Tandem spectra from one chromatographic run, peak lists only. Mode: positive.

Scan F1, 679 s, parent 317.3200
strong (>30%): 298.7002
medium (5-30%): 106.1957
weak (<5%): 102.2051 272.4188

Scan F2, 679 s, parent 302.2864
strong (>30%): 104.0924 132.1126 201.1407 202.1409
medium (5-30%): 131.1064 158.1480 176.1308 183.1244 246.2602 284.3259

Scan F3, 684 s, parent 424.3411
strong (>30%): 175.1545 245.2841 263.3170
medium (5-30%): 161.1756 179.1952 189.1718 255.2151 269.2395 283.2521 365.3812

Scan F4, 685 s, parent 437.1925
strong (>30%): 303.1809
medium (5-30%): 407.2269 419.2744
weak (<5%): 243.1182 259.1539 304.2604 377.2599 379.2450 391.3623 405.2695

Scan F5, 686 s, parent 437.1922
strong (>30%): 303.1752
medium (5-30%): 304.1523 407.1565 419.3281
weak (<5%): 243.1764 259.0714 377.2207 391.1917 405.2366 418.4415

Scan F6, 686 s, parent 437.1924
strong (>30%): 303.1987
medium (5-30%): 304.2729 407.2317 419.2901
weak (<5%): 243.1454 259.1049 377.2523 379.3243 391.2236

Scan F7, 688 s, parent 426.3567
strong (>30%): 247.2861 265.3225 283.2569 297.2640 367.3279
medium (5-30%): 157.0593 241.1761 255.1899 269.2363 311.2765

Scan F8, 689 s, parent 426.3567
strong (>30%): 247.3060 265.2873 269.2495 283.2751 297.2744 311.3225 367.3666
medium (5-30%): 157.0497 241.1704 255.2292

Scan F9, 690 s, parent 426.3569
strong (>30%): 265.3329 269.2852 283.3077 297.3322 367.3910
medium (5-30%): 157.1022 227.2212 241.2268 255.2570 311.3546

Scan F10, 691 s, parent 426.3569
strong (>30%): 247.3017 265.2971 283.2770 297.2654 367.3224
medium (5-30%): 157.0955 241.1790 255.2300 269.2430 311.3317

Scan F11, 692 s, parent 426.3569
strong (>30%): 283.3085 297.3140 367.3854
medium (5-30%): 157.0824 195.2312 227.1964 241.2017 255.2601 269.2625 311.3605

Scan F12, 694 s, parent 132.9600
strong (>30%): 89.0086 101.0730
medium (5-30%): 87.0422 105.1036
weak (<5%): 90.1199 119.0785

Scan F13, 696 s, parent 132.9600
strong (>30%): 88.9916 101.0613
medium (5-30%): 87.0326 105.1193
weak (<5%): 90.1009

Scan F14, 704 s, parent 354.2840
strong (>30%): 103.0981 175.1179
medium (5-30%): 337.3003

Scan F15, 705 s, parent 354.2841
strong (>30%): 175.1193
medium (5-30%): 337.2195

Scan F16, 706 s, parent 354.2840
strong (>30%): 103.0963 175.1059
medium (5-30%): 337.3066
weak (<5%): 336.6670

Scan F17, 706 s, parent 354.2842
strong (>30%): 103.1105 175.1427
medium (5-30%): 337.2452

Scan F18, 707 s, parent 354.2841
strong (>30%): 103.1019 175.0632
medium (5-30%): 337.1954

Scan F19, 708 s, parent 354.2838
strong (>30%): 103.0797 175.1168
medium (5-30%): 337.2122

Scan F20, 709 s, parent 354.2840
strong (>30%): 103.1099 175.0605
medium (5-30%): 337.3142

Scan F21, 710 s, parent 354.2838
strong (>30%): 103.1079 175.1048
medium (5-30%): 336.7286 337.3474

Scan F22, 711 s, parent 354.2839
strong (>30%): 103.1037 175.1110
medium (5-30%): 337.2985

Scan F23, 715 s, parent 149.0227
strong (>30%): 117.0072 121.1344
medium (5-30%): 93.0653 119.0646 131.1465
weak (<5%): 81.1071 85.1017 145.1044

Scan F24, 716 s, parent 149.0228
strong (>30%): 117.0059 118.9690 121.1441
medium (5-30%): 107.1288 131.1072
weak (<5%): 81.0177 104.9959 132.1435 135.0883 145.1326

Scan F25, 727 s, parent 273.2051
strong (>30%): 143.0913 161.0591
medium (5-30%): 129.0928 215.1785 229.1605 241.1823
weak (<5%): 111.1112 227.2040 228.1524 230.1509

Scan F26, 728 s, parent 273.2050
strong (>30%): 143.0662 161.0662
medium (5-30%): 129.0343 227.1381 228.1331 241.2020
weak (<5%): 111.0577 215.1657 229.1749 230.2040

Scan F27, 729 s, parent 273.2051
strong (>30%): 143.0951 161.0672
medium (5-30%): 129.0886 227.1422 228.1243 229.1444 241.1815
weak (<5%): 111.1026 215.1614 230.1851

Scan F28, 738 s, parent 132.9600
strong (>30%): 88.9665 101.0247
medium (5-30%): 87.0829
weak (<5%): 90.0386 105.0679 119.0041

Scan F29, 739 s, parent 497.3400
strong (>30%): 479.5480
medium (5-30%): 185.1879
weak (<5%): 480.2704

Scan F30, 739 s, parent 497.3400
strong (>30%): 184.0644 479.3715
medium (5-30%): 185.0452
weak (<5%): 258.2044

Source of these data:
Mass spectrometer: LTQ Orbitrap Velos (Thermo Scientific)
Run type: pooled QC
Title: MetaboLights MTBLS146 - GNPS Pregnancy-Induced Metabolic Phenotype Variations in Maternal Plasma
